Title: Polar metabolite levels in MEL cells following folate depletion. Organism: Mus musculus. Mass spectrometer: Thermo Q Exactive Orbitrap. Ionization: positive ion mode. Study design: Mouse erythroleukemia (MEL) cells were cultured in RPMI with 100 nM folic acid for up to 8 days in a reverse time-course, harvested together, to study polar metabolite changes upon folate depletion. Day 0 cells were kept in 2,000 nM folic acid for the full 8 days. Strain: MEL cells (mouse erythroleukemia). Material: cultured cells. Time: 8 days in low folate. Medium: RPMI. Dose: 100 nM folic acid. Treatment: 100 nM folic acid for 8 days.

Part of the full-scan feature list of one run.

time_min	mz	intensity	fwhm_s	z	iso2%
0.59	257.153	8.9e4	6	-	-
0.64	154.097	1.0e5	6	-	-
0.64	152.082	5.8e4	21	-	-
0.91	73.076	7.1e5	6	-	-
0.91	112.087	5.3e5	6	-	-
0.91	140.082	4.7e5	6	-	-
0.91	101.071	3.9e5	6	-	-
0.91	122.071	3.6e5	6	-	-
0.91	154.097	2.9e5	6	-	-
0.91	145.097	2.7e5	6	-	-
0.91	125.082	2.5e5	6	-	-
0.91	127.087	2.0e5	6	-	-
0.91	129.102	1.6e5	6	-	-
0.91	126.066	1.4e5	6	-	-
0.91	152.082	1.3e5	4	-	-
0.91	126.103	1.2e5	6	-	-
0.91	138.066	9.6e4	6	-	-
0.91	425.931	7.1e4	4	-	-
0.91	195.088	5.8e4	49	-	-
0.98	384.403	2.6e5	54	-	-
0.98	169.170	5.7e4	36	-	-
1.01	74.098	5.7e4	9	-	-
1.11	140.082	2.5e5	6	-	-
1.11	73.076	2.3e5	6	-	-
1.11	112.087	1.6e5	6	-	-
1.11	154.097	1.4e5	4	-	-
1.11	101.071	1.1e5	6	-	-
1.11	97.076	7.4e4	7	-	-
1.11	138.066	6.6e4	7	-	-
1.21	163.098	7.3e4	13	-	-
1.36	149.117	5.7e4	15	-	-
1.50	112.087	5.5e5	6	-	-
1.50	137.082	5.3e5	6	-	-
1.50	140.082	4.8e5	6	-	-
1.50	237.196	4.3e5	47	1	-
1.50	122.071	3.5e5	6	-	-
1.50	151.097	2.9e5	6	-	-
1.50	145.097	2.4e5	4	-	-
1.50	165.113	1.9e5	6	-	-
1.50	73.076	1.8e5	6	-	-
1.50	127.086	1.7e5	6	-	-
1.50	152.082	1.6e5	4	-	-
1.50	246.133	9.6e4	7	-	-
1.50	211.180	9.1e4	21	-	-
1.50	425.931	7.4e4	3	-	-
1.50	141.066	7.3e4	6	-	-
1.50	157.097	6.9e4	6	-	-
1.50	195.088	6.8e4	19	-	-
1.50	182.190	6.2e4	22	-	-
1.50	159.157	6.0e4	61	-	-
1.55	257.153	8.8e4	6	-	-
1.58	84.507	7.2e5	14	-	-
1.58	387.289	6.2e5	4	1	-
1.58	928.590	6.0e5	6	-	-
1.58	864.570	2.1e5	6	-	-
1.58	352.321	1.6e5	4	-	-
1.58	363.289	1.4e5	4	1	-
1.58	311.258	1.2e5	4	-	-
1.58	313.273	1.1e5	4	-	-
1.58	445.330	9.1e4	4	-	-
1.58	536.504	9.1e4	9	-	-
1.58	337.273	8.6e4	6	-	-
1.60	808.511	7.5e5	7	1	-
1.60	786.524	6.0e5	12	-	-
1.60	869.370	5.0e5	6	-	-
1.60	930.605	4.4e5	7	-	-
1.60	876.558	4.0e5	6	-	-
1.60	89.840	3.9e5	16	-	-
1.60	878.568	3.8e5	7	-	-
1.60	611.183	3.4e5	11	-	-
1.60	911.560	2.1e5	6	-	-
1.60	369.351	1.6e5	10	-	-
1.60	549.488	1.4e5	4	-	-
1.60	344.227	1.2e5	4	-	-
1.60	314.148	1.2e5	4	-	-
1.60	361.273	9.9e4	4	-	-
1.60	318.193	9.9e4	4	-	-
1.63	84.283	8.1e5	22	-	-
1.63	82.955	7.3e5	6	-	-
1.63	828.551	6.6e5	10	-	-
1.63	89.618	6.1e5	6	-	-
1.63	753.560	5.7e5	23	-	-
1.63	754.571	5.7e5	17	-	-
1.63	87.286	5.5e5	6	-	-
1.63	92.508	5.4e5	7	-	-
1.63	778.573	5.2e5	11	-	-
1.63	734.497	4.6e5	10	-	-
1.63	790.572	4.5e5	10	1	-
1.63	879.572	4.5e5	6	-	-
1.63	702.212	4.5e5	7	-	-
1.63	279.158	4.2e5	24	-	-
1.63	85.170	4.2e5	7	-	-
1.63	852.552	4.1e5	10	-	-
1.63	823.638	3.9e5	10	-	-
1.63	712.490	3.7e5	10	-	-
1.63	81.617	3.6e5	13	-	-
1.63	87.174	3.4e5	6	-	-
1.63	694.564	3.3e5	19	-	-
1.63	783.607	3.0e5	11	-	-
1.63	88.288	2.9e5	9	-	-
1.63	429.372	2.5e5	7	1	-
1.63	82.279	2.1e5	10	-	-
1.63	84.946	1.8e5	7	-	-
1.63	360.310	1.4e5	4	-	-
1.63	285.179	1.3e5	4	-	-
1.65	820.582	7.6e5	10	-	-
1.65	610.183	7.5e5	9	-	-
1.65	690.506	7.2e5	13	-	-
1.65	880.584	6.7e5	10	1	-
1.65	862.629	6.0e5	9	-	-
1.65	822.598	5.9e5	9	1	-
1.65	685.202	4.6e5	7	-	-
1.65	90.066	4.3e5	10	-	-
1.65	87.063	4.3e5	7	-	-
1.65	82.951	4.2e5	11	-	-
1.65	78.615	4.2e5	7	-	-
1.65	86.727	4.2e5	6	-	-
1.65	83.067	4.2e5	9	-	-
1.65	87.509	4.1e5	24	-	-
1.65	85.398	3.7e5	6	-	-
1.65	800.578	3.6e5	7	-	-
1.65	714.505	3.4e5	9	-	-
1.65	726.505	3.4e5	11	-	-
1.65	85.841	3.3e5	7	-	-
1.65	700.526	3.2e5	9	-	-
1.65	464.373	2.6e5	13	-	-
1.65	92.620	2.5e5	9	-	-
1.65	87.622	2.5e5	9	-	-
1.65	848.611	2.4e5	6	-	-
1.65	85.846	2.4e5	11	-	-
1.65	492.363	1.3e5	4	-	-
1.67	822.634	7.6e5	13	-	-
1.67	78.279	5.3e5	6	-	-
1.67	753.523	4.7e5	13	-	-
1.67	184.073	4.4e5	20	-	-
1.67	717.525	4.4e5	11	-	-
1.67	731.605	4.4e5	43	-	-
1.67	389.111	4.4e5	3	-	-
1.67	81.618	4.4e5	9	-	-
1.67	82.731	3.8e5	7	-	-
1.67	829.554	3.6e5	7	-	-
1.67	628.194	3.3e5	6	-	-
1.67	489.357	2.3e5	17	-	-
1.67	371.101	1.9e5	9	-	-
1.67	82.843	1.8e5	7	-	-
1.67	538.519	1.7e5	10	-	-
1.67	79.952	1.7e5	6	-	-
1.67	275.232	1.4e5	6	-	-
1.67	458.287	1.3e5	11	-	-
1.67	481.158	1.2e5	4	-	-
1.68	540.446	1.7e5	6	-	-
1.70	775.638	5.9e5	32	-	-
1.70	676.489	5.2e5	11	-	-
1.70	91.743	5.1e5	16	-	-
1.70	526.430	3.8e5	11	1	-
1.70	664.527	3.5e5	9	-	-
1.70	438.378	3.0e5	17	-	-
1.70	85.842	2.9e5	7	-	-
1.70	512.415	2.3e5	14	-	-
1.70	190.145	1.9e5	11	-	-
1.70	79.837	1.7e5	7	-	-
1.70	542.425	1.6e5	7	-	-
1.70	452.394	1.6e5	14	-	-
1.70	274.256	1.5e5	4	-	-
1.70	463.130	1.3e5	7	1	-
1.70	460.398	1.3e5	6	-	-
1.70	510.435	1.2e5	4	-	-
1.70	542.670	1.2e5	3	-	-
1.70	280.161	1.1e5	4	-	-
1.70	508.188	1.1e5	4	-	-
1.70	393.311	1.4e5	9	-	-
1.70	432.368	1.3e5	6	-	-
1.70	496.420	6.4e4	16	-	-
1.72	717.560	5.1e5	13	-	-
1.72	488.358	5.0e5	10	-	-
1.72	785.648	4.9e5	40	-	-
1.72	434.383	4.8e5	16	1	-
1.72	736.489	4.7e5	11	-	-
1.72	464.430	3.5e5	13	1	-
1.72	391.073	3.0e5	7	-	-
1.72	468.389	2.8e5	14	1	-
1.72	297.082	2.5e5	4	-	-
1.72	424.363	2.4e5	14	1	-
1.72	532.384	2.4e5	10	1	-
1.72	472.339	2.3e5	9	-	-
1.72	396.331	2.2e5	13	-	-
1.72	357.277	2.1e5	6	-	-
1.72	413.229	2.0e5	7	-	-
1.72	364.342	1.5e5	11	-	-
1.72	546.400	1.5e5	9	1	-
1.72	392.345	1.2e5	4	-	-
1.72	421.346	1.2e5	11	-	-
1.72	414.321	1.2e5	11	-	-
1.72	288.112	1.1e5	4	-	-
1.75	462.415	5.6e5	15	1	-
1.75	816.639	5.1e5	19	-	-
1.75	650.438	5.0e5	9	-	-
1.75	675.542	4.6e5	19	-	-
1.75	392.254	4.0e5	10	-	-
1.75	729.589	3.6e5	19	-	-
1.75	482.404	3.6e5	10	1	-
1.75	702.538	3.5e5	16	-	-
1.75	335.010	3.1e5	6	-	-
1.75	728.556	2.7e5	6	-	-
1.75	484.384	2.2e5	11	-	-
1.75	502.373	2.0e5	4	-	-
1.75	534.254	2.0e5	7	1	-
1.75	528.328	1.9e5	4	-	-
1.75	528.410	1.9e5	10	1	-
1.75	422.383	1.9e5	13	-	-
1.75	419.372	1.6e5	9	-	-
1.75	458.347	1.6e5	10	-	-
1.75	417.357	1.5e5	7	-	-
1.75	354.336	1.4e5	16	-	-
1.75	415.246	1.4e5	4	-	-
1.75	413.265	1.2e5	3	-	-
1.75	422.290	1.2e5	3	-	-
1.75	394.352	2.2e5	17	-	-
1.75	500.379	6.6e4	13	-	-
1.77	704.579	7.7e5	20	-	-
1.77	391.341	5.3e5	11	-	-
1.77	706.571	4.0e5	16	-	-
1.77	81.504	4.0e5	22	-	-
1.77	440.357	3.2e5	10	-	-
1.77	727.544	3.0e5	7	-	-
1.77	840.643	2.3e5	7	-	-
1.77	490.375	2.0e5	13	-	-
1.77	370.295	1.9e5	4	-	-
1.77	512.985	1.8e5	9	3	-
1.77	498.400	1.7e5	9	-	-
1.77	378.322	1.6e5	10	-	-
1.77	287.148	1.6e5	7	-	-
1.77	514.394	1.5e5	4	-	-
1.77	333.210	1.4e5	4	-	-
1.77	454.373	1.4e5	13	-	-
1.77	382.315	1.4e5	6	-	-
1.77	371.183	1.3e5	3	-	-
1.77	410.347	1.2e5	6	-	-
1.77	542.337	1.2e5	7	-	-
1.77	350.326	1.1e5	20	-	-
1.77	526.313	1.1e5	14	-	-
1.77	344.315	1.3e5	9	-	-
1.77	498.309	8.5e4	11	-	-
1.77	470.368	6.2e4	9	-	-
1.79	87.398	7.7e5	30	-	-
1.79	84.619	7.6e5	30	-	-
1.79	343.187	6.4e5	9	-	-
1.79	324.216	3.6e5	14	-	-
1.79	694.922	3.4e5	10	-	-
1.79	393.258	3.3e5	11	-	-
1.79	78.502	3.3e5	22	-	-
1.79	409.280	2.7e5	11	-	-
1.79	114.111	2.6e5	255	-	-
1.79	437.312	2.5e5	11	-	-
1.79	167.154	2.3e5	13	-	-
1.79	359.203	2.2e5	9	-	-
1.79	838.556	2.1e5	7	-	-
1.79	331.002	2.0e5	9	-	-
1.79	313.143	1.9e5	17	-	-
1.79	538.387	1.9e5	13	-	-
1.79	381.339	1.7e5	6	-	-
1.79	393.264	1.6e5	9	-	-
1.79	294.263	1.3e5	3	-	-
1.79	406.352	1.3e5	11	-	-
1.79	294.227	1.3e5	6	-	-
1.79	465.343	1.3e5	4	-	-
1.79	513.418	1.3e5	9	-	-
1.79	444.331	1.3e5	10	-	-
1.79	322.237	1.2e5	10	-	-
1.80	432.237	1.6e5	17	-	-
1.80	483.634	8.0e4	12	3	-
1.82	327.007	6.2e5	11	1	98
1.82	570.355	5.6e5	14	1	-
1.82	332.206	4.8e5	13	-	-
1.82	628.883	3.5e5	9	-	-
1.82	799.669	2.8e5	43	-	-
1.82	402.224	2.3e5	10	-	-
1.82	498.644	2.1e5	4	-	-
1.82	415.211	1.8e5	12	-	-
1.82	505.411	1.8e5	11	-	-
1.82	524.299	1.7e5	7	-	-
1.82	294.206	1.4e5	9	-	-
1.82	291.193	1.3e5	7	-	-
1.82	376.060	1.3e5	10	-	-
1.82	414.285	1.3e5	4	-	-
1.82	343.331	1.3e5	6	-	-
1.82	390.213	1.2e5	6	-	-
1.82	378.238	1.1e5	4	-	-
1.82	472.311	1.1e5	3	-	-
1.82	382.295	1.0e5	12	-	-
1.82	374.062	4.4e5	9	-	-
1.82	357.167	1.4e5	10	-	-
1.82	538.423	5.9e4	17	-	-
1.84	650.395	5.2e5	13	2	-
1.84	372.065	4.3e5	12	-	-
1.84	606.369	4.0e5	14	2	-
1.84	580.296	3.7e5	10	-	-
1.84	585.270	3.5e5	12	-	-
1.84	384.295	2.9e5	13	-	-
1.84	906.601	2.5e5	25	-	-
1.84	314.232	2.5e5	7	-	-
1.84	352.305	2.4e5	13	-	-
1.84	464.312	2.2e5	12	-	-
1.84	195.123	2.1e5	12	-	-
1.84	584.857	2.0e5	12	-	-
1.84	502.292	2.0e5	17	1	-
1.84	388.245	1.9e5	10	-	-
1.84	358.295	1.8e5	12	-	-
1.84	400.305	1.8e5	12	-	-
1.84	704.553	1.8e5	6	-	-
1.84	494.360	1.8e5	17	-	-
1.84	286.958	1.8e5	4	-	-
1.84	542.670	1.7e5	4	-	-
1.84	452.249	1.6e5	7	-	-
1.84	548.371	1.6e5	10	-	-
1.84	391.230	1.6e5	10	-	-
1.84	284.961	1.5e5	7	-	-
1.84	335.278	1.4e5	9	-	-
1.84	370.222	1.4e5	10	-	-
1.84	527.660	1.4e5	10	3	-
1.84	361.273	1.4e5	7	-	-
1.84	352.321	1.4e5	16	-	-
1.84	386.326	1.3e5	4	-	-
1.84	78.615	1.3e5	7	-	-
1.84	269.174	1.3e5	3	-	-
1.84	336.237	1.2e5	4	-	-
1.84	340.248	1.2e5	4	-	-
1.84	382.280	1.2e5	3	-	-
1.84	343.225	1.1e5	4	-	-
1.84	384.274	1.1e5	4	-	-
1.85	344.219	7.7e5	8	1	-
1.85	356.243	6.3e5	7	1	-
1.85	311.185	3.6e5	7	-	-
1.85	460.269	3.4e5	19	1	-
1.85	358.200	2.4e5	14	-	-
1.85	530.287	2.0e5	14	-	-
1.85	506.360	1.7e5	12	-	-
1.85	423.275	1.2e5	14	-	-
1.85	322.185	1.2e5	6	-	-
1.87	480.308	6.8e5	17	1	-
1.87	544.339	6.4e5	16	1	-
1.87	510.392	5.7e5	17	-	-
1.87	546.355	5.1e5	15	1	-
1.87	568.339	4.9e5	17	-	-
1.87	356.352	4.9e5	16	1	-
1.87	438.297	4.8e5	16	1	-
1.87	672.408	4.8e5	14	-	-
1.87	380.336	4.2e5	13	-	-
1.87	466.328	4.0e5	20	1	-
1.87	550.387	3.8e5	19	-	-
1.87	316.320	3.5e5	17	-	-
1.87	256.181	3.0e5	9	-	-
1.87	540.330	2.8e5	16	1	-
1.87	358.367	2.4e5	17	-	-
1.87	316.284	2.4e5	7	-	-
1.87	736.431	2.2e5	6	-	-
1.87	445.288	2.0e5	9	-	-
1.87	498.282	2.0e5	14	-	-
1.87	442.337	1.9e5	12	-	-
1.87	421.259	1.8e5	12	-	-
1.87	289.293	1.8e5	16	-	-
1.87	762.529	1.8e5	7	-	-
1.87	290.142	1.6e5	7	-	-
1.87	536.371	1.5e5	14	-	-
1.87	450.306	1.5e5	3	-	-
1.87	274.257	1.5e5	7	-	-
1.87	310.222	1.4e5	7	-	-
1.87	328.248	1.4e5	10	-	-
1.87	269.211	1.4e5	7	-	-
1.87	360.310	1.3e5	13	-	-
1.87	356.279	1.3e5	10	-	-
1.87	374.290	1.3e5	10	-	-
1.87	340.233	1.3e5	4	-	-
1.87	360.238	1.3e5	7	-	-
1.87	452.312	1.2e5	4	-	-
1.87	378.357	1.2e5	13	-	-
1.87	316.247	1.2e5	4	-	-
1.87	324.274	1.1e5	4	-	-
1.87	354.248	1.1e5	4	-	-
1.87	426.306	1.1e5	4	-	-
1.87	432.251	1.1e5	10	-	-
1.87	320.170	2.0e5	9	-	-
1.87	379.248	1.5e5	12	2	-
1.87	481.348	7.3e4	16	-	-
1.87	467.301	7.3e4	12	-	-
1.87	324.237	7.1e4	10	-	-
1.87	424.305	5.9e4	12	-	-
1.89	628.381	4.8e5	14	-	-
1.89	562.342	3.3e5	14	-	-
1.89	191.164	2.6e5	6	-	-
1.89	330.263	2.6e5	14	-	-
1.89	163.075	2.5e5	7	-	-
1.89	288.253	2.5e5	10	-	-
1.89	183.078	2.4e5	6	-	-
1.89	348.201	2.3e5	9	-	-
1.89	377.233	2.0e5	12	2	-
1.89	235.154	2.0e5	6	-	-
1.89	229.199	1.7e5	6	-	-
1.89	483.327	1.6e5	13	-	-
1.89	500.276	1.2e5	4	-	-
